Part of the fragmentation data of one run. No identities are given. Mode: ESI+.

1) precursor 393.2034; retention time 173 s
112.116 6
121.102 6
149.024 34
167.035 5
168.039 6
190.082 5
208.094 100
209.096 11

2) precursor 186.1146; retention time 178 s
91.054 8
97.969 7
98.062 27
98.963 7
102.896 9
108.047 8
126.055 100
142.050 8
143.042 8
144.064 38
145.072 10
145.954 12
146.078 8
163.001 8

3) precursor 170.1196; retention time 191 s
110.060 100
111.061 8
128.071 83
129.074 8
154.023 2
170.117 13

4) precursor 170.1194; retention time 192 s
99.033 5
106.069 4
109.068 5
110.060 100
111.062 12
127.065 4
128.071 58
129.072 11
130.055 4
134.047 4
136.065 4
138.042 4
145.071 4
170.117 16

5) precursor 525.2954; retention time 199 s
142.051 5
183.130 5
239.134 5
295.120 3
311.147 4
338.136 5
345.165 3
354.119 5
409.124 5
525.288 100

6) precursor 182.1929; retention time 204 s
77.910 4
85.909 4
122.964 3
124.079 4
138.060 3
138.126 4
141.960 3
143.961 3
149.043 2
151.053 4
155.113 4
156.139 14
164.068 9
182.190 100

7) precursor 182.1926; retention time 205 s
63.956 3
98.971 2
100.112 3
125.063 3
135.118 3
156.137 15
157.141 4
160.036 3
164.071 3
169.058 2
182.190 100

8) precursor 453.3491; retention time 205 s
100.113 10
111.046 7
112.077 7
182.151 11
205.134 8
209.166 16
210.150 20
226.195 13
228.164 7
267.175 6
326.281 12
385.184 7
435.334 11
453.343 100

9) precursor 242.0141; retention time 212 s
105.067 11
128.051 8
133.077 16
135.030 7
144.065 9
146.071 34
160.086 75
161.095 100
162.101 16
224.989 26
225.990 10
226.989 22
240.012 70
242.011 64

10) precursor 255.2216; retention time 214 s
95.087 20
107.085 24
109.848 17
112.087 49
114.103 37
125.097 34
129.114 37
146.060 19
153.126 17
160.084 22
196.169 100
197.176 20
237.202 22
238.192 81

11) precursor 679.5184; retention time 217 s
209.164 15
210.150 9
227.190 7
228.156 10
309.259 8
326.278 10
337.033 7
343.294 9
375.191 7
452.356 10
552.452 8
562.399 9
662.504 11
679.508 100

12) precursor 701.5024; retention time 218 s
168.044 89
255.060 91
255.217 70
313.151 67
391.206 62
429.851 94
441.265 62
504.263 70
570.402 92
581.311 100
699.426 73

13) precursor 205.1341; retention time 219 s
141.049 4
146.060 5
164.059 5
165.143 5
166.090 5
178.121 54
179.122 3
180.147 5
183.055 6
184.095 5
205.131 100

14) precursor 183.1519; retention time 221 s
97.965 4
116.968 4
127.050 5
127.097 6
137.099 8
141.959 4
152.040 9
156.138 100
157.142 15
183.148 24

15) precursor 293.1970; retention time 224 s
156.138 23
194.086 25
211.127 87
212.095 50
213.100 13
220.135 44
230.106 73
248.119 42
249.126 16
275.138 22
279.690 100
280.190 14
281.194 14
293.195 87

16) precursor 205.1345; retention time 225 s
88.968 2
134.068 2
139.044 2
178.121 50
179.122 4
180.118 2
184.071 2
190.101 2
196.131 3
202.072 2
205.132 100

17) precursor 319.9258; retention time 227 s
160.086 40
204.099 5
212.983 6
221.994 6
224.983 7
237.996 13
239.003 27
239.997 13
241.005 28
257.101 5
302.901 14
304.898 9
317.923 99
319.921 100

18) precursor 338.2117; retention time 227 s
145.065 7
154.060 8
168.077 6
206.084 8
251.090 6
252.168 8
253.165 7
260.066 6
276.170 14
277.151 7
282.111 8
310.211 14
311.222 7
338.208 100

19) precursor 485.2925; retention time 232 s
163.072 45
223.096 47
319.138 40
337.255 58
338.253 45
412.279 81
429.176 64
430.288 92
431.299 41
448.301 40
465.218 45
466.308 100
483.265 72
485.295 65

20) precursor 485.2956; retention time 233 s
136.072 34
205.123 45
238.126 46
290.148 57
304.126 53
337.250 44
387.686 38
412.289 90
418.184 35
430.290 54
466.315 96
471.282 38
483.189 38
485.289 100

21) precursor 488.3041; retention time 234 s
114.966 47
195.066 58
199.151 48
201.063 53
211.140 74
254.191 47
279.153 73
371.245 45
413.269 100
414.274 48
435.702 45
470.288 81
471.318 45
486.246 83

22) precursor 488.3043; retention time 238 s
195.060 6
255.073 5
255.111 6
327.117 5
367.190 5
369.140 6
413.270 12
414.271 5
430.295 5
433.045 5
454.231 5
468.254 6
470.286 13
488.298 100

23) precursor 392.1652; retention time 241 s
149.023 65
160.074 40
172.074 28
173.077 15
174.092 21
189.102 87
190.108 20
199.087 32
200.072 16
202.088 24
217.101 18
227.080 18
245.093 100
392.160 30

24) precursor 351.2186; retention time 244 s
121.099 8
122.060 8
170.105 7
209.093 10
233.091 15
277.100 7
293.135 9
293.198 8
311.157 10
312.170 10
317.148 9
349.163 10
349.205 8
351.214 100

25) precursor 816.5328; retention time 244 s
315.129 7
351.219 8
382.212 7
412.295 11
415.197 7
430.285 7
466.335 7
484.240 7
487.209 7
488.300 100
489.301 32
490.302 18
522.742 7
621.797 8

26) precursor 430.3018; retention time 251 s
105.071 16
131.086 13
145.100 16
147.116 15
183.120 15
199.146 23
209.132 40
225.162 14
319.240 16
337.253 30
338.258 15
412.284 100
413.285 28
430.297 27

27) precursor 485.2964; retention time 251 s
199.146 34
209.131 20
227.143 21
319.242 33
337.253 50
338.254 19
412.285 100
413.282 50
430.296 81
431.302 22
448.307 43
466.316 87
467.323 22
485.291 94

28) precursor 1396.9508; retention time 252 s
337.250 4
412.285 31
413.287 9
430.296 44
431.298 16
448.307 45
449.308 14
466.317 100
467.319 27
468.325 6
931.627 56
932.630 31
933.630 12
934.640 4

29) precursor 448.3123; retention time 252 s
105.072 29
107.085 19
133.102 17
157.099 32
164.108 25
199.148 35
209.133 20
211.150 19
213.166 19
319.242 30
337.254 50
412.285 100
413.285 34
430.294 26

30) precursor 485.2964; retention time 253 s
209.133 25
319.242 30
337.253 47
338.256 24
412.284 100
413.276 42
430.297 95
431.296 19
448.309 30
466.317 69
467.317 32
470.287 35
476.279 22
485.292 70

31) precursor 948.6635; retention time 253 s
412.285 51
413.283 11
430.294 22
431.300 11
448.309 9
449.314 9
466.320 15
483.342 14
488.299 100
489.302 22
504.261 9
931.628 22
932.626 8
933.640 6

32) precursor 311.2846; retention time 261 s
107.085 20
109.027 16
114.102 44
121.102 30
122.057 22
123.117 26
163.147 25
181.160 40
210.184 17
251.249 27
252.231 100
253.233 23
291.196 25
294.253 22

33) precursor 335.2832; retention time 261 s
105.076 7
121.099 15
145.098 9
209.110 8
222.154 8
237.143 8
246.148 8
270.116 9
287.113 8
317.116 7
317.197 7
318.251 8
333.202 59
335.281 100

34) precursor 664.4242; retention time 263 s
100.114 9
119.085 8
121.036 6
151.043 7
168.138 9
180.102 7
212.128 100
213.134 16
216.110 7
323.160 7
335.218 6
365.230 11
439.282 14
664.415 74

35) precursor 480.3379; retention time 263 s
134.098 13
185.129 13
227.142 17
230.163 14
319.245 19
337.251 25
337.291 12
426.299 100
427.303 20
428.312 15
444.309 72
445.315 21
462.317 15
480.331 13

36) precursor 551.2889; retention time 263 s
94.072 100
154.065 52
185.041 68
233.093 53
331.095 67
333.203 53
353.205 72
360.653 53
365.229 89
383.153 53
491.268 68
518.310 64
534.805 53
549.265 64

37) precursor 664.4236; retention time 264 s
100.112 8
105.066 5
153.090 5
168.137 12
183.092 5
183.152 5
198.114 5
212.128 100
213.131 16
260.185 6
325.209 6
439.281 15
440.280 7
664.418 35

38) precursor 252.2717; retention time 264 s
107.089 9
121.028 7
131.096 8
135.118 7
149.132 7
154.156 12
195.106 7
195.138 10
205.121 6
211.115 8
233.112 9
235.171 6
250.107 12
252.269 100

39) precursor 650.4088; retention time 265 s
114.127 12
168.104 21
183.151 11
198.112 38
199.113 10
212.128 70
260.184 19
275.213 17
325.217 14
365.232 11
439.284 26
471.310 11
605.226 10
650.400 100

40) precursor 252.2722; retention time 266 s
140.039 6
154.159 10
167.145 7
193.116 6
195.140 7
205.127 7
250.116 5
250.179 8
252.269 100

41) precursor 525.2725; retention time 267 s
110.062 9
228.101 8
233.078 9
275.140 8
319.195 8
333.181 11
349.237 8
363.204 8
373.144 8
386.704 9
435.888 9
523.243 9
523.330 10
525.268 100

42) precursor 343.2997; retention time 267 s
105.078 9
128.062 13
146.067 7
151.075 14
237.100 8
240.233 100
241.234 34
307.167 7
309.206 6
311.064 8
325.200 6
325.240 9
332.180 9
341.276 11

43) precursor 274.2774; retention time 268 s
106.085 4
111.065 7
135.078 4
142.052 4
147.119 5
159.120 5
228.002 6
230.204 4
256.165 5
256.262 6
272.255 11
274.274 100

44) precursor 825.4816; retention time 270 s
145.102 9
149.128 8
167.130 8
222.113 13
229.162 8
233.059 8
437.195 8
441.165 8
459.249 9
480.256 10
511.246 10
544.813 8
823.414 10
825.471 100

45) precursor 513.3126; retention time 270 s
117.068 14
145.098 20
159.113 24
161.128 16
171.117 12
175.146 13
201.132 12
241.200 15
259.206 16
349.232 13
351.252 100
352.256 34
495.287 13
496.291 12

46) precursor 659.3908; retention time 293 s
152.077 8
168.142 12
183.149 13
212.129 100
237.076 7
260.187 12
269.104 11
331.152 10
333.206 15
349.168 7
351.184 7
367.181 7
439.281 21
659.382 24

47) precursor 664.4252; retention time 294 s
100.112 5
168.139 11
180.101 4
182.118 4
183.150 3
211.144 3
212.128 100
213.132 13
260.185 6
325.208 3
439.278 7
440.284 3
664.418 34

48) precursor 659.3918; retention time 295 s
100.112 4
152.069 4
168.139 4
180.101 5
182.119 5
183.088 4
211.146 5
212.129 100
260.185 8
349.207 7
391.173 3
439.277 17
538.223 3
657.412 5

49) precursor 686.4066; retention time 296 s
212.127 5
351.183 6
393.260 5
395.197 5
427.220 12
513.249 6
527.268 10
528.285 5
559.297 16
560.300 8
587.294 4
654.370 8
684.369 5
686.397 100

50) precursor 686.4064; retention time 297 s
235.109 4
393.265 11
395.194 8
427.218 8
445.232 5
527.272 18
528.273 6
555.269 5
559.297 52
560.304 14
587.291 7
654.377 9
655.378 6
686.398 100

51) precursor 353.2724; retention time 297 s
133.104 11
147.116 12
155.105 16
159.116 10
163.111 10
165.130 12
223.137 8
257.192 9
258.190 8
270.069 10
275.200 100
293.211 45
317.247 12
335.254 31

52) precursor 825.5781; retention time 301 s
165.133 44
437.194 82
438.197 91
453.175 58
455.241 76
457.252 100
511.275 68
512.299 60
617.829 58
636.878 58
697.227 56
765.548 84
822.554 52
823.521 69

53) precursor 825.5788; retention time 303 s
235.064 7
390.243 5
393.263 8
437.192 44
437.254 6
438.194 14
439.218 6
455.227 6
511.298 7
512.290 6
765.546 11
766.546 8
767.564 8
825.567 100

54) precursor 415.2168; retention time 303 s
119.085 100
120.087 25
133.067 7
135.083 13
144.064 6
225.080 7
279.196 6
281.139 29
319.703 6
353.128 7
359.287 8
413.269 21
413.337 26
415.216 10

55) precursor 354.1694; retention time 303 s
105.069 13
171.079 8
171.111 7
212.181 7
247.204 9
257.132 7
270.073 31
272.069 17
275.201 19
276.200 14
278.990 7
318.192 11
319.273 7
354.165 100

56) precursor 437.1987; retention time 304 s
113.076 6
131.091 7
133.103 6
135.083 7
157.098 7
212.204 7
303.130 6
365.170 7
377.220 9
430.215 7
432.127 9
435.258 11
435.325 10
437.195 100

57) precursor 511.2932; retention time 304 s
119.087 10
156.036 11
165.092 8
170.999 5
255.150 5
275.137 5
345.720 6
413.266 11
447.664 5
469.219 5
493.273 6
509.276 19
509.351 10
511.290 100

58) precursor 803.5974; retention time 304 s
121.102 12
161.138 7
171.104 7
193.127 7
201.129 8
239.166 8
391.242 9
393.259 23
433.248 8
437.194 100
438.197 23
582.472 7
785.578 10
803.588 27

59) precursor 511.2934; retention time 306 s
123.082 3
131.082 5
135.117 6
145.106 3
220.143 3
287.141 3
315.196 3
351.255 4
360.684 3
397.217 3
432.458 3
508.777 4
509.273 11
511.287 100

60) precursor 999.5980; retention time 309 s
152.069 6
165.092 5
382.686 5
422.242 4
509.271 60
510.271 10
511.285 100
512.293 37
513.285 14
528.143 6
535.283 5
550.299 4
607.372 4
617.227 5

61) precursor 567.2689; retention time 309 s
275.171 25
297.215 55
304.890 18
388.260 28
509.254 21
510.265 36
541.322 18
549.254 24
550.263 18
550.328 18
565.228 19
565.283 19
565.339 18
567.263 100

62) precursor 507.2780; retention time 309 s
99.077 33
135.114 52
153.138 32
171.141 35
217.192 42
233.189 58
235.206 100
307.160 43
309.240 41
327.254 62
328.246 55
347.213 40
423.259 40
504.289 33

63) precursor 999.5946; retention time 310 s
137.095 4
327.131 4
339.076 4
417.249 4
453.340 4
509.267 5
510.270 4
511.287 100
512.288 33
513.293 12
607.368 4
675.361 3
692.349 3
997.570 3

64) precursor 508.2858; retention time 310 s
122.057 16
123.112 25
133.105 17
217.195 35
235.206 19
236.210 32
327.252 44
396.206 17
397.257 30
406.180 17
423.283 18
472.963 16
506.323 15
508.279 100

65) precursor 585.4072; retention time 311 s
114.128 100
115.129 8
125.015 3
131.005 3
137.135 2
187.108 3
242.071 3
278.211 4
293.062 3
301.110 3
365.276 3
368.296 2
467.160 3
583.263 6

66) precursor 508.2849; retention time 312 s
121.099 11
200.124 11
217.038 11
217.192 25
235.209 39
236.204 14
264.127 14
309.173 15
309.246 12
361.241 13
397.257 52
399.666 11
506.375 13
508.280 100

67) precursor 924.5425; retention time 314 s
437.192 7
455.058 6
511.288 28
512.292 8
667.308 6
676.442 8
692.438 7
790.004 7
878.495 9
879.498 8
922.019 41
922.525 100
923.016 13
924.531 23

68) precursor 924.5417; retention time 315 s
325.145 10
437.196 10
478.177 8
511.287 12
512.279 7
554.310 10
593.368 8
599.300 8
607.380 7
675.415 7
879.507 9
922.008 74
922.523 100
923.012 23

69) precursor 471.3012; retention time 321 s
95.084 62
109.102 85
123.078 48
133.101 82
138.135 49
145.048 43
211.137 42
217.194 81
236.207 61
278.220 44
309.243 100
310.244 60
337.173 43
453.277 72

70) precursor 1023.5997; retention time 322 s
482.248 6
511.285 60
512.293 18
513.293 10
520.280 5
535.288 100
536.290 35
537.304 26
539.304 7
612.275 4
777.963 6
1020.531 5

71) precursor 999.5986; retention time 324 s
235.201 5
289.206 6
509.782 5
511.287 100
511.361 6
512.290 22
513.295 21
514.294 13
535.291 7
569.286 5
603.270 5
688.772 6

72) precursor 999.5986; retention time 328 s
153.081 4
235.215 4
509.269 3
510.239 3
511.287 100
512.290 31
513.306 10
555.219 4
587.208 3
659.302 4

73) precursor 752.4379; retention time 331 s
259.069 4
264.132 20
273.133 5
351.196 5
365.192 5
415.310 5
427.755 6
508.279 100
508.782 54
508.862 5
509.281 20
509.777 6
511.297 11
752.435 12

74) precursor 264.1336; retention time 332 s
131.003 12
143.002 3
147.031 5
149.012 8
156.037 12
160.001 3
183.122 2
192.110 3
201.012 3
205.137 3
235.208 3
253.108 2
255.122 8
264.130 100

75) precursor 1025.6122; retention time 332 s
308.048 6
380.216 5
511.286 100
512.287 29
513.298 12
526.751 5
527.289 5
537.302 87
538.305 24
539.310 10
563.333 5
779.461 5
1021.604 8
1022.601 5

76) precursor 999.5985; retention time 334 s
217.197 5
423.267 4
428.203 5
507.331 4
510.813 3
511.287 100
512.185 4
512.290 36
513.299 29
514.151 5
514.307 7
515.798 5
537.300 4
997.476 4

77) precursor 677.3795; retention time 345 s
203.018 5
225.104 5
225.131 5
245.128 3
267.068 5
335.164 5
347.174 3
358.203 4
418.095 4
482.221 4
515.318 27
516.320 11
674.347 4
677.370 100

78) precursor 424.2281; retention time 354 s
89.043 3
129.072 3
176.971 3
190.121 3
191.098 3
217.058 4
263.234 3
295.196 3
312.666 3
333.160 4
372.238 3
385.272 3
391.982 3
424.223 100

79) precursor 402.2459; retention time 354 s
110.059 14
119.085 12
133.103 9
146.035 34
148.033 15
164.048 11
207.172 9
265.140 9
327.715 9
344.124 13
370.215 100
371.220 24
372.212 26
400.253 9

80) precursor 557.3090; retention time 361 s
97.113 7
137.137 10
145.098 6
233.165 7
239.237 31
240.243 17
313.271 100
314.275 33
325.123 7
331.282 71
332.292 18
360.189 7
395.202 8
527.270 9

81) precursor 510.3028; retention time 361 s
135.115 23
219.220 42
237.220 22
238.232 25
244.294 30
308.256 23
329.267 100
330.274 34
408.182 27
413.270 21
463.727 27
481.251 27
508.263 52
508.327 22

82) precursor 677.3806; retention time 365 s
137.022 10
210.060 11
227.122 11
243.062 10
260.922 10
347.168 15
421.126 11
452.291 10
456.683 10
511.196 10
515.317 100
516.317 19
517.318 12
613.249 12

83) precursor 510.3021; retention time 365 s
52.962 22
156.033 22
202.881 22
237.221 28
271.768 22
311.155 20
311.258 31
312.260 20
329.267 100
351.049 22
413.267 25
449.389 20
493.302 22
508.254 23

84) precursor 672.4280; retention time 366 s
169.084 38
239.238 97
277.159 36
281.129 58
308.170 42
308.226 40
331.285 48
332.284 42
370.712 40
455.099 38
515.323 100
613.280 37
669.417 86
670.415 75

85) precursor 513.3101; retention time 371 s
112.989 5
147.032 4
156.032 7
185.926 4
191.101 5
211.986 6
235.101 4
245.116 5
273.077 4
327.013 5
408.203 4
452.736 4
511.293 9
513.303 100

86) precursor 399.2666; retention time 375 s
226.107 6
275.094 7
296.299 7
328.244 6
372.116 6
380.231 8
381.273 10
382.231 9
389.729 7
397.200 4
399.263 100

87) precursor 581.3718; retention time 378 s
149.019 7
160.076 7
171.100 7
181.069 7
249.005 11
263.225 10
265.249 7
296.109 7
353.272 13
354.268 7
400.162 8
547.235 11
579.280 23
581.364 100

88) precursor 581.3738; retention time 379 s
105.075 14
127.092 18
163.110 17
165.077 17
199.986 19
203.023 20
313.221 17
317.116 19
323.133 23
353.264 35
485.875 24
513.297 36
559.770 18
579.280 100

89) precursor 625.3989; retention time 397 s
151.112 6
191.113 5
224.183 5
238.103 5
258.995 5
312.016 5
329.066 6
432.329 6
445.130 6
449.209 5
511.283 8
536.224 7
567.251 6
625.394 100

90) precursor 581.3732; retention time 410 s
142.062 1
186.089 1
191.104 2
247.249 1
261.189 1
265.252 2
331.173 2
339.283 2
357.298 2
358.306 1
410.147 1
509.255 1
578.404 1
581.367 100

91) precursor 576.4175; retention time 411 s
117.067 7
121.064 25
159.124 7
165.092 21
177.112 10
221.140 8
233.190 19
277.213 19
321.242 10
449.151 7
559.384 68
560.385 24
561.394 8
576.412 100

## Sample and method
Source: Cyanobacteria
Mass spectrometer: maXis
Preparation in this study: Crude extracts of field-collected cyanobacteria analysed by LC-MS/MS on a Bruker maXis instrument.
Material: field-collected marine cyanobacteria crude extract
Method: maXis LC-MS/MS
Title: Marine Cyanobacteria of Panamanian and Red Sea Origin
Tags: cyanobacteria
